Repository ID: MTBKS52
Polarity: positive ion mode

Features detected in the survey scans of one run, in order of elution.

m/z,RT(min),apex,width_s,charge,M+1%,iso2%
158.012,0.07,9.1e0,5,-,-,-
121.122,0.07,5.1e0,5,-,-,-
117.933,0.08,1.1e1,4,-,-,-
408.800,0.08,8.1e0,4,-,-,-
241.888,0.09,1.0e1,7,-,-,-
220.046,0.09,8.1e0,5,-,-,-
118.945,0.09,8.1e0,8,-,-,-
130.972,0.10,2.7e1,12,-,-,-
112.969,0.10,8.6e0,4,-,-,-
107.955,0.10,5.1e0,6,-,-,-
160.996,0.11,6.4e0,3,-,-,-
111.974,0.12,8.6e0,6,-,-,-
107.076,0.12,4.7e0,4,-,-,-
202.018,0.13,4.1e0,5,-,-,-
186.970,0.14,2.1e1,6,-,-,-
102.013,0.14,7.1e0,4,-,-,-
281.056,0.14,4.1e0,4,-,-,-
145.970,0.14,1.3e1,3,-,-,-
100.937,0.16,5.1e0,5,-,-,-
130.975,0.18,2.6e1,6,-,-,-
139.969,0.19,1.9e1,10,-,-,-
107.954,0.20,7.1e0,5,-,-,-
186.963,0.21,2.0e1,7,-,-,-
126.969,0.23,4.1e0,4,-,-,-
263.869,0.25,5.1e0,3,-,-,-
258.892,0.27,9.1e0,4,-,-,-
163.944,0.29,6.1e0,6,-,-,-
114.075,0.30,5.1e0,3,-,-,-
102.017,0.33,4.1e0,3,-,-,-
143.966,0.34,3.1e1,28,-,-,-
128.959,0.36,2.4e1,4,-,-,-
118.945,0.36,1.0e1,5,-,-,-
139.029,0.36,7.7e0,5,-,-,-
121.128,0.36,6.1e0,2,-,-,-
142.968,0.36,1.9e1,7,-,-,-
223.078,0.36,5.1e0,3,-,-,-
102.947,0.37,5.5e0,3,-,-,-
117.941,0.38,1.6e1,9,-,-,-
107.957,0.38,5.1e0,8,-,-,-
151.956,0.38,3.0e0,7,-,-,-
102.095,0.39,2.7e1,13,-,-,-
130.970,0.39,2.3e1,10,-,-,-
163.955,0.39,6.1e0,4,-,-,-
114.968,0.41,1.1e1,4,-,-,-
135.952,0.41,1.5e1,3,-,-,-
258.895,0.41,1.1e1,4,-,-,-
408.785,0.41,4.1e0,3,-,-,-
155.007,0.42,2.8e1,8,-,-,-
140.969,0.45,7.1e0,4,-,-,-
128.032,0.45,7.1e0,5,-,-,-
195.928,0.46,5.1e0,3,-,-,-
145.939,0.47,1.8e1,5,-,-,-
111.029,0.47,6.1e0,3,-,-,-
139.967,0.48,1.6e1,11,-,-,-
139.970,0.52,1.6e1,6,-,-,-
128.957,0.53,2.2e1,6,-,-,-
102.096,0.56,1.8e1,13,-,-,-
117.938,0.57,1.5e1,7,-,-,-
139.032,0.58,8.1e0,2,-,-,-
111.026,0.58,7.1e0,2,-,-,-
275.900,0.58,4.1e0,6,-,-,-
205.018,0.59,4.1e0,4,-,-,-
128.960,0.62,2.0e1,7,-,-,-
275.892,0.63,6.1e0,3,-,-,-
155.008,0.64,2.4e1,9,-,-,-
146.172,0.68,3.3e1,5,-,-,-
147.058,0.70,3.7e1,3,-,-,-
100.026,0.70,3.7e1,3,-,-,-
171.068,0.70,1.9e1,4,-,-,-
123.045,0.71,3.5e1,4,-,-,-
300.912,0.71,3.0e1,4,-,-,-
105.009,0.71,2.8e1,3,-,-,-
265.940,0.71,2.0e1,3,-,-,-
115.997,0.71,1.7e1,2,-,-,-
148.055,0.71,7.9e0,3,-,-,-
142.075,0.71,7.0e0,3,-,-,-
127.029,0.72,3.5e1,4,-,-,-
189.103,0.72,3.3e1,4,-,-,-
172.071,0.72,2.4e1,3,-,-,-
116.991,0.72,1.7e1,4,-,-,-
157.037,0.72,6.6e0,4,-,-,-
1176.452,0.79,3.8e1,3,-,-,-
116.041,0.83,3.7e1,2,-,-,-
247.062,0.85,1.4e1,4,-,-,-
203.065,0.88,2.8e1,4,-,-,-
305.978,0.88,1.8e1,4,-,-,-
204.884,0.89,7.1e0,4,-,-,-
221.036,0.90,1.7e1,4,-,-,-
114.974,0.90,1.1e1,4,-,-,-
129.058,0.93,2.9e1,3,-,-,-
115.044,0.95,4.1e1,4,-,-,-
1081.280,0.95,2.9e1,4,-,-,-
448.176,0.96,4.2e1,3,-,-,-
134.052,0.96,3.1e1,7,-,-,-
1125.336,0.96,3.0e1,3,-,-,-
133.064,0.96,1.6e1,6,-,-,-
1178.254,0.97,2.4e1,3,-,-,-
138.065,0.97,1.5e1,3,-,-,-
777.139,0.98,3.8e1,4,-,-,-
542.156,0.98,2.7e1,3,-,-,-
368.013,0.99,2.5e1,7,-,-,-
233.990,0.99,1.3e1,3,-,-,-
778.132,0.99,1.2e1,4,-,-,-
361.942,0.99,6.1e0,3,-,-,-
776.139,1.00,3.7e1,4,-,-,-
397.056,1.00,3.3e1,4,-,-,-
494.028,1.01,1.9e1,5,-,-,-
219.098,1.01,1.5e1,4,-,-,-
123.061,1.02,7.1e0,3,-,-,-
113.970,1.03,1.8e1,3,-,-,-
109.024,1.05,6.1e0,3,-,-,-
104.073,1.05,5.1e0,3,-,-,-
185.954,1.06,1.2e1,6,-,-,-
147.086,1.07,1.8e1,4,-,-,-
141.965,1.07,2.9e1,9,-,-,-
210.949,1.08,1.0e1,5,-,-,-
205.962,1.09,2.8e1,7,-,-,-
837.162,1.09,9.1e0,4,-,-,-
130.055,1.10,4.1e1,11,-,-,-
157.018,1.10,2.4e1,4,-,-,-
102.096,1.10,1.7e1,6,-,-,-
188.961,1.10,7.1e0,4,-,-,-
321.967,1.11,3.6e1,4,-,-,-
277.031,1.11,3.0e1,4,-,-,-
334.976,1.11,1.8e1,5,-,-,-
102.062,1.11,9.1e0,7,-,-,-
134.048,1.12,1.4e1,7,-,-,-
363.006,1.12,2.6e1,7,-,-,-
113.969,1.12,1.8e1,3,-,-,-
118.087,1.13,2.4e1,8,-,-,-
147.081,1.13,2.2e1,7,-,-,-
325.052,1.15,3.2e1,5,-,-,-
276.127,1.16,2.6e1,4,-,-,-
127.042,1.16,1.6e1,5,-,-,-
107.075,1.16,8.5e0,5,-,-,-
171.031,1.16,4.1e0,5,-,-,-
155.011,1.17,1.5e1,4,-,-,-
435.028,1.18,9.1e0,6,-,-,-
134.044,1.18,8.1e0,4,-,-,-
189.047,1.19,1.9e1,3,-,-,-
111.978,1.20,4.1e0,5,-,-,-
538.949,1.21,4.1e0,4,-,-,-
739.171,1.22,5.1e0,3,-,-,-
145.059,1.23,7.3e0,5,-,-,-
531.089,1.23,5.1e0,4,-,-,-
514.144,1.23,4.1e0,4,-,-,-
396.044,1.24,2.9e1,4,-,-,-
277.112,1.24,2.4e1,3,-,-,-
143.965,1.24,1.8e1,5,-,-,-
135.945,1.24,5.7e0,3,-,-,-
133.059,1.25,5.1e0,3,-,-,-
397.042,1.27,1.1e1,8,-,-,-
169.997,1.27,5.1e0,5,-,-,-
134.046,1.29,6.1e0,4,-,-,-
115.047,1.29,9.4e0,7,-,-,-
120.073,1.29,4.1e0,5,-,-,-
130.097,1.30,1.4e1,4,-,-,-
112.056,1.30,1.2e1,3,-,-,-
129.020,1.30,8.6e0,5,-,-,-
115.042,1.31,1.7e1,7,-,-,-
364.074,1.32,3.6e1,4,-,-,-
128.953,1.33,2.3e1,6,-,-,-
233.956,1.33,6.1e0,4,-,-,-
128.957,1.34,1.8e1,4,-,-,-
107.958,1.34,4.1e0,4,-,-,-
117.935,1.34,6.1e0,5,-,-,-
139.961,1.35,1.2e1,4,-,-,-
142.959,1.35,6.3e0,4,-,-,-
113.970,1.36,3.4e1,10,-,-,-
169.019,1.36,3.1e1,6,-,-,-
155.008,1.36,1.9e1,14,-,-,-
148.066,1.36,1.5e1,4,-,-,-
322.101,1.36,1.0e1,5,-,-,-
139.973,1.37,8.1e0,4,-,-,-
158.969,1.38,2.2e1,6,-,-,-
107.953,1.38,4.1e0,3,-,-,-
141.025,1.39,1.0e1,5,-,-,-
101.027,1.39,4.2e0,6,-,-,-
113.030,1.40,2.0e1,3,-,-,-
102.094,1.40,1.9e1,15,-,-,-
303.983,1.40,1.1e1,5,-,-,-
191.024,1.41,1.8e1,5,-,-,-
307.040,1.41,7.1e0,5,-,-,-
193.942,1.41,4.1e0,5,-,-,-
209.034,1.42,9.1e0,5,-,-,-
155.005,1.43,2.2e1,8,-,-,-
406.983,1.43,5.1e0,5,-,-,-
145.015,1.43,4.8e0,3,-,-,-
322.088,1.44,2.0e1,5,-,-,-
130.054,1.45,1.9e1,8,-,-,-
158.965,1.45,2.8e1,2,-,-,-
303.975,1.45,1.2e1,4,-,-,-
462.989,1.47,4.2e1,2,-,-,-
143.041,1.47,4.1e1,7,-,-,-
141.019,1.47,4.1e1,5,-,-,-
222.069,1.47,3.4e1,5,-,-,-
390.992,1.48,6.4e0,5,-,-,-
335.957,1.49,3.4e1,3,-,-,-
391.985,1.49,1.4e1,5,-,-,-
431.953,1.49,8.1e0,3,-,-,-
